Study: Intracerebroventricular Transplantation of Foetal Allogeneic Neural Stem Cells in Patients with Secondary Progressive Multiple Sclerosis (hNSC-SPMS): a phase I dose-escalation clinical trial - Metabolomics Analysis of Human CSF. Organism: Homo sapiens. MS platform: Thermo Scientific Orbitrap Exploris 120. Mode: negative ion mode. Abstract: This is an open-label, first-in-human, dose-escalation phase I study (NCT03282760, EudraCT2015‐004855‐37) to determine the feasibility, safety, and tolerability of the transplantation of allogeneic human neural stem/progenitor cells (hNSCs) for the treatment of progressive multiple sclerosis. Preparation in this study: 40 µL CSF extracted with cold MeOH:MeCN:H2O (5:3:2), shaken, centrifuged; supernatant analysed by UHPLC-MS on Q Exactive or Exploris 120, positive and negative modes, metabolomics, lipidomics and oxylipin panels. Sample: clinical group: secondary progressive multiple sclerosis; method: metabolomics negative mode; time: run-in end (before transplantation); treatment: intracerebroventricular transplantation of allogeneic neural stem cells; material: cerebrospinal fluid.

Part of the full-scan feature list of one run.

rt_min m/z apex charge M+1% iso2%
2.73 701.594 2.9e5 1 54 -
2.73 353.228 2.0e5 - - -
2.73 449.312 1.9e5 - - -
2.73 160.937 1.7e5 - - -
2.73 672.149 1.6e5 1 52 -
2.73 299.259 9.6e4 - - -
2.73 403.306 8.9e4 - - -
2.73 113.989 8.5e4 - - -
2.73 579.357 7.3e4 - - -
2.73 157.087 7.2e4 - - -
2.73 795.550 7.2e4 - - -
2.73 821.566 6.8e4 - - -
2.73 215.033 6.8e4 - - -
2.73 136.863 2.8e5 - - -
2.73 309.205 2.5e5 - - -
2.73 635.474 2.0e5 - - -
2.73 787.051 1.7e5 1 68 -
2.73 786.053 1.5e5 - - -
2.73 388.299 9.1e4 - - -
2.73 469.293 7.4e4 - - -
2.73 129.019 7.0e4 - - -
2.74 689.325 1.9e5 - - -
2.74 785.054 1.7e5 - - -
2.74 207.106 8.4e4 - - -
2.74 412.343 2.8e5 - - -
2.74 955.122 1.5e5 - - -
2.74 685.115 1.3e5 - - -
2.74 398.328 6.6e4 - - -
2.74 424.074 6.4e4 - - -
2.75 896.184 1.1e6 1 75 70
2.75 372.065 8.7e5 1 10 12
2.75 373.063 6.1e5 1 17 -
2.75 300.026 5.2e5 - - -
2.75 727.086 1.1e5 - - -
2.75 799.124 1.0e5 - - -
2.75 797.126 9.4e4 - - -
2.75 739.103 8.9e4 - - -
2.75 901.181 8.5e4 - - -
2.75 89.042 8.4e4 - - -
2.75 657.102 8.3e4 - - -
2.75 601.057 7.3e4 - - -
2.75 417.322 2.1e5 1 26 -
2.75 725.087 1.9e5 - - -
2.75 903.524 8.1e4 - - -
2.75 298.156 7.9e4 - - -
2.75 654.088 7.7e4 - - -
2.75 224.804 7.5e4 - - -
2.75 817.156 6.8e4 - - -
2.76 633.058 8.0e5 1 57 65
2.76 314.082 2.5e5 - - -
2.76 167.020 1.4e5 - - -
2.76 613.076 1.4e5 - - -
2.76 876.159 1.3e5 - - -
2.76 660.076 1.3e5 - - -
2.76 877.509 8.1e4 - - -
2.76 226.025 6.8e4 - - -
2.76 225.032 6.3e4 - - -
2.76 91.022 1.1e6 - - -
2.76 597.081 1.1e6 1 49 31
2.76 584.079 9.6e5 1 44 33
2.76 315.075 9.0e5 - - -
2.76 951.125 4.5e5 1 84 75
2.76 298.046 4.2e5 - - -
2.76 561.053 4.2e5 1 42 -
2.76 224.032 3.3e5 - - -
2.76 639.019 1.8e5 - - -
2.76 637.052 1.5e5 - - -
2.76 242.060 1.4e5 - - -
2.76 387.097 1.4e5 - - -
2.76 150.009 1.3e5 - - -
2.76 135.895 1.1e5 - - -
2.76 838.185 1.0e5 - - -
2.76 571.112 8.4e4 - - -
2.76 135.042 8.0e4 - - -
2.76 74.991 7.6e4 - - -
2.77 314.078 1.2e6 - - -
2.77 149.010 5.3e5 - - -
2.77 879.216 2.4e5 - - -
2.77 900.182 2.0e5 - - -
2.77 729.086 1.1e5 - - -
2.77 523.062 1.0e6 1 32 -
2.77 577.085 8.2e5 1 35 -
2.77 302.985 5.8e5 - - -
2.77 655.050 5.1e5 1 60 -
2.77 595.102 4.0e5 1 53 -
2.77 451.058 3.1e5 - - -
2.77 435.045 2.8e5 - - -
2.77 493.069 2.7e5 - - -
2.77 819.137 2.0e5 - - -
2.77 669.120 1.7e5 - - -
2.77 243.053 7.6e4 - - -
2.78 136.863 3.1e5 - - -
2.78 883.082 1.0e5 - - -
2.78 160.937 1.7e5 - - -
2.78 126.965 7.1e5 - - -
2.78 549.132 4.4e5 - - -
2.78 603.140 3.7e5 - - -
2.79 543.119 1.1e6 1 36 -
2.79 551.148 7.2e5 - - -
2.79 446.085 4.7e5 - - -
2.79 875.161 2.8e5 - - -
2.79 546.133 2.4e5 - - -
2.79 511.115 1.2e6 1 39 -
2.79 575.109 1.1e6 1 36 24
2.79 579.052 9.3e5 1 46 48
2.79 683.173 8.7e5 - - -
2.79 449.044 8.1e5 1 30 -
2.79 552.148 4.7e5 - - -
2.79 449.098 4.6e5 - - -
2.79 565.164 2.7e5 - - -
2.80 684.173 9.5e5 1 48 -
2.80 550.127 7.4e5 1 40 -
2.80 583.513 4.7e5 - - -
2.80 445.084 1.2e6 - - -
2.81 734.095 1.1e6 1 57 -
2.81 727.610 5.0e5 - - -
2.81 511.123 3.8e5 - - -
2.81 587.339 3.7e5 - - -
2.81 300.026 3.0e5 - - -
2.82 248.080 3.2e5 - - -
2.82 885.550 2.4e5 - - -
2.82 819.595 1.7e5 - - -
2.82 520.394 1.7e5 - - -
2.82 255.233 1.0e6 1 14 -
2.82 533.352 6.0e5 1 29 -
2.82 593.373 5.0e5 - - -
2.82 613.541 4.5e5 - - -
2.82 120.032 3.5e5 - - -
2.82 407.266 3.2e5 - - -
2.82 465.307 2.9e5 - - -
2.82 701.595 1.7e5 - - -
2.82 534.409 7.2e5 - - -
2.82 453.271 4.7e5 - - -
2.82 473.385 3.9e5 - - -
2.82 445.239 3.2e5 - - -
2.82 817.157 2.8e5 - - -
2.82 611.384 2.5e5 - - -
2.82 954.123 2.3e5 1 61 -
2.82 589.336 2.2e5 - - -
2.82 161.046 2.1e5 - - -
2.82 227.202 1.9e5 - - -
2.82 103.040 1.9e5 - - -
2.82 417.322 1.8e5 - - -
2.82 838.185 1.4e5 - - -
2.82 833.349 1.3e5 - - -
2.82 571.494 1.1e5 - - -
2.83 441.263 2.1e5 - - -
2.83 923.400 1.9e5 - - -
2.83 785.671 1.3e5 - - -
2.83 659.027 1.1e6 1 46 32
2.83 785.054 4.3e5 - - -
2.83 595.102 3.7e5 - - -
2.83 786.054 3.5e5 - - -
2.83 221.121 2.7e5 - - -
2.83 236.096 2.3e5 - - -
2.83 512.362 2.2e5 - - -
2.83 160.937 1.8e5 - - -
2.83 588.342 1.3e5 - - -
2.83 118.016 1.3e5 - - -
2.83 357.014 9.4e4 - - -
2.84 136.892 8.3e5 - - -
2.84 753.625 5.1e5 1 40 -
2.84 787.052 4.3e5 1 59 38
2.84 609.528 3.5e5 - - -
2.84 65.015 3.3e5 - - -
2.84 741.357 2.8e5 - - -
2.84 166.994 2.7e5 - - -
2.84 893.230 2.3e5 - - -
2.84 387.097 2.3e5 - - -
2.84 423.074 2.1e5 - - -
2.84 636.129 1.9e5 - - -
2.84 217.854 1.5e5 - - -
2.84 101.024 1.4e5 - - -
2.84 147.959 1.2e5 - - -
2.85 132.868 1.2e6 - - -
2.85 663.105 1.7e5 - - -
2.85 118.933 1.0e6 - - -
2.85 317.072 9.3e5 - - -
2.85 159.939 7.9e5 - - -
2.85 155.002 3.7e5 - - -
2.86 315.058 1.1e6 - - -
2.86 241.039 1.1e6 - - -
2.86 359.084 6.0e5 - - -
2.86 523.080 6.0e5 - - -
2.86 275.054 4.1e5 - - -
2.86 537.078 3.2e5 - - -
2.86 225.008 3.1e5 - - -
2.86 723.108 2.7e5 - - -
2.86 567.089 1.2e6 1 59 36
2.86 141.017 1.1e6 - - -
2.86 559.056 9.1e5 1 49 -
2.86 225.062 8.7e5 - - -
2.86 285.065 7.3e5 - - -
2.86 126.905 6.6e5 - - -
2.86 859.091 5.1e5 - - -
2.86 299.099 4.8e5 - - -
2.86 93.001 4.4e5 - - -
2.86 74.990 4.3e5 - - -
2.86 857.093 4.3e5 1 70 -
2.86 123.902 4.2e5 - - -
